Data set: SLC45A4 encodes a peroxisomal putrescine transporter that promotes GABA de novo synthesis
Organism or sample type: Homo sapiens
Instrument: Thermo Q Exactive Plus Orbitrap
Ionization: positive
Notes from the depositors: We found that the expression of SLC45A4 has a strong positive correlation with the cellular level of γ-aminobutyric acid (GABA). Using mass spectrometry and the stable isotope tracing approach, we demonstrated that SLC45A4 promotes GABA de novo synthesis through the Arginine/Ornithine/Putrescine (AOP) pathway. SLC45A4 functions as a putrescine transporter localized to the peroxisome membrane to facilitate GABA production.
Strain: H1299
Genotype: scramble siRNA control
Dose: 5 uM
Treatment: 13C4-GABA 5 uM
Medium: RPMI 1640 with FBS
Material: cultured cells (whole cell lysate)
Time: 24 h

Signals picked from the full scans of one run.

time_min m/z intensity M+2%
6.84 283.050 6.1e4 -
6.84 218.108 5.3e4 -
6.84 190.049 4.8e4 -
6.84 464.307 4.6e4 -
6.84 467.020 4.3e4 -
6.84 125.025 4.3e4 -
6.84 210.164 4.3e4 -
6.84 274.170 4.2e4 -
6.84 414.269 4.2e4 -
6.84 421.077 7.6e4 -
6.84 385.209 5.4e4 -
6.84 178.027 5.0e4 -
6.84 459.090 5.0e4 -
6.84 623.089 3.8e4 -
6.85 478.323 3.0e5 -
6.85 445.057 1.2e5 -
6.85 307.005 1.2e5 -
6.85 503.080 7.8e4 -
6.85 237.018 7.8e4 -
6.85 505.059 6.5e4 -
6.85 238.993 4.5e4 -
6.85 142.134 4.0e4 -
6.86 211.012 2.8e5 -
6.86 159.185 1.4e5 -
6.86 239.977 1.2e5 -
6.86 175.119 1.2e5 -
6.86 257.099 9.7e4 -
6.86 315.002 7.3e4 -
6.86 591.020 7.2e4 -
6.86 257.056 6.1e4 -
6.86 266.172 4.6e4 -
6.86 399.177 4.5e4 -
6.86 165.138 9.7e4 -
6.86 298.033 9.4e4 -
6.86 577.086 4.6e4 -
6.87 136.103 2.4e5 -
6.87 133.074 2.1e5 -
6.87 91.441 1.3e5 -
6.87 445.039 8.4e4 -
6.87 175.180 7.8e4 -
6.87 130.123 7.8e4 -
6.87 95.048 7.3e4 -
6.87 114.066 6.3e4 -
6.87 187.191 5.0e4 -
6.87 246.008 3.5e4 -
6.87 133.069 2.9e5 -
6.87 337.022 1.3e5 -
6.87 126.022 1.0e5 -
6.87 145.097 8.5e4 -
6.87 479.107 6.2e4 -
6.87 234.995 4.6e4 -
6.87 155.643 4.2e4 -
6.88 247.139 2.2e5 -
6.88 232.999 1.2e5 -
6.88 282.053 7.2e4 -
6.88 360.323 4.1e4 -
6.88 170.021 3.3e4 -
6.88 249.075 3.4e4 -
6.89 495.084 1.6e5 -
6.89 205.068 6.6e4 -
6.89 292.007 4.3e4 -
6.89 240.076 2.5e5 -
6.89 91.775 3.6e4 -
6.90 234.071 1.7e5 -
6.90 397.104 1.2e5 -
6.90 240.167 1.1e5 -
6.90 193.045 1.0e5 -
6.90 201.047 7.1e4 -
6.90 309.096 5.5e4 -
6.90 213.013 4.8e4 -
6.90 115.131 3.3e4 -
6.90 413.081 1.5e5 -
6.90 275.048 1.5e5 -
6.90 437.223 8.3e4 -
6.90 101.116 5.3e4 -
6.90 252.044 5.0e4 -
6.90 235.012 4.3e4 -
6.91 107.120 1.0e5 -
6.91 290.102 9.5e4 -
6.91 409.191 5.1e4 -
6.91 333.197 3.9e4 -
6.91 315.101 1.9e5 -
6.91 216.630 4.9e4 -
6.91 180.138 3.8e4 -
6.92 218.094 1.9e5 -
6.92 419.274 1.2e5 -
6.92 211.017 1.0e5 -
6.92 184.971 4.9e4 -
6.92 268.120 3.5e4 -
6.93 84.081 8.3e4 -
6.93 177.067 7.4e4 -
6.93 444.378 5.1e4 -
6.93 401.206 3.8e4 -
6.93 455.291 1.9e5 -
6.93 278.956 4.7e4 -
6.94 231.254 1.1e5 -
6.94 114.055 5.0e4 -
6.94 245.166 4.3e4 -
6.94 148.172 4.2e4 -
6.94 274.935 3.9e4 -
6.94 242.073 3.6e4 -
6.94 233.037 5.0e4 -
6.94 237.088 5.0e4 -
6.94 159.970 4.9e4 -
6.94 127.123 4.2e4 -
6.95 124.112 7.6e4 -
6.95 160.181 5.2e4 -
6.95 155.643 5.1e4 -
6.95 253.066 4.0e4 -
6.95 335.094 1.5e5 -
6.95 132.102 1.1e5 -
6.95 259.070 6.7e4 -
6.95 327.850 5.0e4 -
6.95 348.978 4.5e4 -
6.95 255.047 3.6e4 -
6.96 112.112 2.5e5 -
6.96 168.656 9.3e4 -
6.96 325.143 3.3e4 -
6.96 211.096 3.3e4 -
6.97 101.071 1.1e5 -
6.97 217.110 6.3e4 -
6.97 158.096 4.2e4 -
6.98 116.071 2.1e5 -
6.98 196.126 1.5e5 -
6.98 176.152 1.1e5 -
6.98 162.642 1.0e5 -
6.98 203.622 8.3e4 -
6.98 225.997 7.0e4 -
6.98 255.019 4.5e4 -
6.98 245.042 4.3e4 -
6.98 223.008 1.9e5 -
6.98 147.162 1.4e5 -
6.98 188.103 8.4e4 -
6.98 286.941 7.2e4 -
6.98 399.177 3.4e4 -
6.98 178.122 3.3e4 -
6.99 351.068 3.8e4 -
6.99 419.024 3.6e4 -
6.99 222.112 3.4e4 -
7.00 154.645 1.5e5 -
7.00 177.105 9.3e4 -
7.00 129.052 3.5e4 -
7.01 158.165 1.8e5 -
7.01 193.116 5.8e4 -
7.01 141.138 4.1e4 -
7.01 204.123 3.5e4 -
7.01 102.034 3.2e4 -
7.01 166.054 2.5e5 -
7.01 227.069 8.6e4 -
7.01 183.011 4.2e4 -
7.01 143.081 4.0e4 -
7.02 175.001 1.4e5 -
7.02 157.974 1.0e5 -
7.02 181.981 9.0e4 -
7.03 73.085 1.6e5 -
7.03 208.990 1.3e5 -
7.03 85.077 7.5e4 -
7.03 176.996 5.8e4 -
7.03 185.045 1.1e5 -
7.03 240.180 8.8e4 -
7.03 323.039 6.6e4 -
7.03 183.032 5.0e4 -
7.03 439.041 4.9e4 -
7.04 206.077 2.5e5 -
7.04 206.991 1.8e5 -
7.04 139.018 6.2e4 -
7.04 364.016 4.3e4 -
7.04 202.000 3.2e4 -
7.04 196.619 1.0e5 -
7.04 177.007 6.3e4 -
7.04 226.072 6.1e4 -
7.05 106.086 2.0e5 -
7.05 198.989 1.9e5 -
7.05 183.061 1.1e5 -
7.05 142.134 7.0e4 -
7.05 165.965 4.4e4 -
7.05 185.021 3.0e5 -
7.05 202.056 1.2e5 -
7.05 202.994 7.5e4 -
7.05 163.968 7.1e4 -
7.05 322.989 6.7e4 -
7.05 282.013 6.0e4 -
7.05 158.972 5.7e4 -
7.05 332.039 5.0e4 -
7.05 404.992 4.9e4 -
7.06 90.111 1.8e5 -
7.06 142.035 1.8e5 -
7.06 260.044 1.6e5 -
7.06 297.990 1.5e5 -
7.06 338.967 1.5e5 -
7.06 186.043 1.5e5 -
7.06 143.995 1.3e5 -
7.06 182.026 1.1e5 -
7.06 373.015 1.1e5 -
7.06 204.015 8.3e4 -
7.06 339.017 6.7e4 -
7.06 554.904 5.5e4 -
7.06 407.064 5.3e4 -
7.06 97.992 5.2e4 -
7.06 281.029 4.5e4 -
